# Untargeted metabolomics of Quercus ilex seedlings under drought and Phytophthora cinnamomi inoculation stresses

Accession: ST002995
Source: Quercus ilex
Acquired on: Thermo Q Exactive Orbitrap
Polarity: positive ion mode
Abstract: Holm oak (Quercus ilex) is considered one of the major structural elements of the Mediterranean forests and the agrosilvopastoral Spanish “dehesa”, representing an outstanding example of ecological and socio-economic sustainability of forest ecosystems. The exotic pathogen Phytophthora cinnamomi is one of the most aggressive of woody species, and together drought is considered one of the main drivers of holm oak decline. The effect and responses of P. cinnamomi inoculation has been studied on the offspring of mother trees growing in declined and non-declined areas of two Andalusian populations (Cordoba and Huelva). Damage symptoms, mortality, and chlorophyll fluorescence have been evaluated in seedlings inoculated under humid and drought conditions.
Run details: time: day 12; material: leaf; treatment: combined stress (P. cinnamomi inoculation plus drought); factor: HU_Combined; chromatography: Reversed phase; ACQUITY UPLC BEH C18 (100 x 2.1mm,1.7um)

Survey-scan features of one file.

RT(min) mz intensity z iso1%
4.66 250.201 2.7e6 1 13
4.66 277.104 2.1e6 1 15
4.66 137.096 1.9e6 - -
4.66 218.138 1.5e6 - -
4.67 565.188 4.9e6 1 27
4.67 363.143 4.4e6 1 20
4.67 149.096 5.8e6 1 10
4.67 163.075 5.5e6 1 11
4.67 135.117 3.7e6 1 13
4.67 131.049 3.5e6 1 11
4.67 432.258 3.3e6 1 26
4.67 161.132 3.3e6 1 13
4.67 163.111 2.8e6 1 12
4.67 119.085 2.5e6 1 10
4.67 369.190 2.1e6 1 22
4.67 394.231 2.1e6 1 21
4.67 362.123 2.1e6 1 20
4.67 393.209 2.1e6 1 20
4.67 503.209 2.1e6 1 28
4.67 123.080 1.9e6 - -
4.67 95.085 1.8e6 - -
4.67 367.270 1.4e6 1 21
4.67 113.059 1.3e6 - -
4.67 795.376 1.3e6 1 49
4.68 388.253 1.5e6 1 17
4.68 429.209 1.5e6 1 20
4.69 167.106 6.2e6 1 11
4.69 195.099 2.5e6 - -
4.69 248.185 2.0e6 - -
4.69 197.081 1.9e6 - -
4.69 155.106 1.6e6 - -
4.69 295.115 1.5e6 - -
4.69 139.111 1.4e6 - -
4.69 193.049 1.4e6 - -
4.69 181.049 1.3e6 - -
4.69 173.117 1.3e6 - -
4.70 107.085 3.7e6 1 9
4.70 231.065 3.6e6 1 13
4.70 549.194 3.0e6 1 31
4.70 373.146 2.3e6 1 17
4.70 125.096 2.1e6 - -
4.70 377.145 1.7e6 - -
4.70 350.116 1.4e6 - -
4.70 165.054 1.1e7 1 10
4.70 191.143 1.0e7 1 14
4.70 167.143 9.5e6 1 11
4.70 147.044 6.6e6 1 10
4.70 227.164 6.1e6 1 15
4.70 265.143 4.6e6 1 17
4.70 121.101 4.3e6 1 11
4.70 133.101 3.5e6 1 9
4.70 329.127 3.1e6 1 14
4.70 173.132 1.8e6 - -
4.70 358.149 1.7e6 - -
4.70 213.077 1.7e6 2 19
4.70 305.135 1.6e6 - -
4.70 378.236 1.4e6 1 21
4.71 287.148 1.2e7 1 16
4.71 262.201 1.2e7 1 13
4.71 151.111 9.1e6 1 12
4.71 402.165 5.7e6 1 19
4.71 147.117 3.9e6 1 10
4.71 290.232 2.7e6 1 15
4.71 213.112 2.6e6 1 11
4.71 163.148 2.4e6 1 14
4.71 466.227 2.2e6 1 21
4.71 356.254 1.8e6 1 23
4.71 410.262 1.8e6 1 19
4.71 335.161 1.6e6 2 30
4.71 153.091 1.4e6 - -
4.71 215.125 1.3e6 - -
4.71 221.153 7.4e6 1 14
4.71 153.127 7.0e6 1 13
4.71 211.130 6.2e6 1 10
4.71 123.117 5.7e6 1 10
4.71 404.227 4.7e6 1 22
4.71 239.164 3.0e6 1 15
4.71 633.108 2.9e6 1 29
4.71 145.101 1.7e6 - -
4.71 307.138 1.7e6 - -
4.71 440.112 1.7e6 1 30
4.71 204.159 1.4e6 - -
4.72 449.162 9.0e6 1 17
4.72 465.065 4.5e6 1 21
4.72 329.120 1.5e6 - -
4.72 487.047 1.8e6 1 22
4.72 203.127 1.4e6 - -
4.73 327.143 1.8e6 1 18
4.73 425.141 1.4e6 - -
4.73 232.190 1.4e6 - -
4.73 390.115 5.1e6 1 16
4.73 206.081 3.6e6 1 10
4.73 385.160 2.6e6 1 18
4.73 371.167 2.5e6 1 18
4.74 223.096 1.3e6 - -
4.75 134.996 5.3e6 - -
4.75 507.240 3.4e6 1 25
4.75 263.089 2.2e6 1 13
4.75 467.152 3.3e6 1 21
4.75 507.204 3.2e6 1 22
4.75 369.151 1.5e6 1 18
4.76 163.039 2.1e6 - -
4.76 519.146 1.3e6 1 29
4.77 401.159 2.4e6 - -
4.77 409.110 1.3e6 - -
4.77 407.144 3.2e6 1 22
4.78 197.081 1.1e7 1 11
4.78 488.233 1.1e7 1 19
4.78 395.094 1.0e7 1 19
4.78 105.033 7.4e6 1 8
4.78 179.070 7.4e6 1 12
4.78 390.139 4.7e6 1 17
4.78 255.080 3.9e6 2 19
4.78 373.112 3.0e6 1 20
4.78 355.102 2.5e6 1 18
4.79 471.206 1.2e7 1 20
4.79 453.196 5.6e6 1 21
4.79 335.133 2.6e6 1 15
4.79 516.264 1.9e6 1 28
4.79 145.086 1.8e6 - -
4.79 317.138 6.5e6 1 21
4.79 417.172 6.2e6 1 19
4.79 129.054 4.0e6 - -
4.79 412.217 3.8e6 - -
4.79 334.222 1.8e6 1 19
4.80 443.096 4.5e6 1 23
4.80 123.044 1.7e6 - -
4.80 151.111 9.0e6 1 11
4.80 175.148 2.7e6 1 13
4.80 193.158 2.6e6 1 15
4.80 197.117 2.3e6 1 11
4.80 204.159 1.6e6 - -
4.80 271.085 1.3e6 - -
4.81 123.117 6.0e6 1 8
4.81 169.122 5.9e6 1 11
4.81 133.101 4.5e6 1 10
4.81 503.209 2.6e6 1 23
4.81 232.190 1.6e6 1 14
4.82 303.013 3.4e6 1 16
4.82 413.213 1.5e6 1 24
4.82 615.206 1.4e6 1 31
4.82 549.193 1.7e6 1 31
4.82 365.159 1.3e6 1 27
4.83 134.996 5.0e6 - -
4.83 422.107 1.6e6 1 23
4.83 309.118 1.5e6 - -
4.84 467.152 5.8e6 1 22
4.84 498.364 3.1e6 1 27
4.84 252.086 2.8e6 1 13
4.84 462.196 2.0e6 1 16
4.84 329.159 1.5e6 1 17
4.84 431.097 2.1e6 1 20
4.85 189.127 1.3e7 1 14
4.85 161.132 6.5e6 1 14
4.85 135.117 6.3e6 1 10
4.85 123.080 5.1e6 1 8
4.85 101.059 3.7e6 - -
4.85 147.117 3.0e6 1 10
4.85 432.258 2.8e6 1 23
4.85 119.085 2.5e6 - -
4.85 109.065 2.3e6 - -
4.85 105.070 2.3e6 - -
4.85 272.185 1.5e6 - -
4.85 151.075 1.4e6 - -
4.85 227.127 1.2e7 1 13
4.85 249.109 1.0e7 1 13
4.85 207.062 6.3e6 1 9
4.85 411.199 4.1e6 1 23
4.85 153.091 3.6e6 1 9
4.85 135.080 2.1e6 - -
4.85 213.077 1.9e6 2 19
4.85 440.112 1.3e6 - -
4.85 229.090 1.3e6 2 25
4.85 222.083 1.3e6 2 26
4.86 429.209 2.3e6 1 23
4.86 193.049 1.6e6 - -
4.86 394.231 1.4e6 1 21
4.86 441.196 1.3e6 - -
4.87 405.172 6.1e6 1 23
4.87 193.086 5.5e6 1 11
4.87 404.154 3.3e6 1 21
4.87 211.096 2.5e6 1 12
4.87 369.117 2.3e6 1 19
4.87 579.204 2.1e6 1 33
4.87 395.169 1.3e6 1 19
4.87 134.996 5.2e6 - -
4.87 409.110 4.6e6 1 18
4.87 129.054 3.5e6 - -
4.88 435.128 4.2e6 1 24
4.88 593.164 2.1e6 1 37
4.88 359.131 1.3e6 - -
4.88 371.167 4.0e6 1 16
4.90 473.198 6.3e6 1 22
4.90 211.130 3.0e6 1 13
4.90 184.096 2.4e6 1 9
4.90 311.148 1.5e6 1 19
4.90 391.138 1.2e7 1 21
4.90 413.120 1.0e7 1 21
4.90 129.054 3.6e6 - -
4.90 390.130 1.5e6 - -
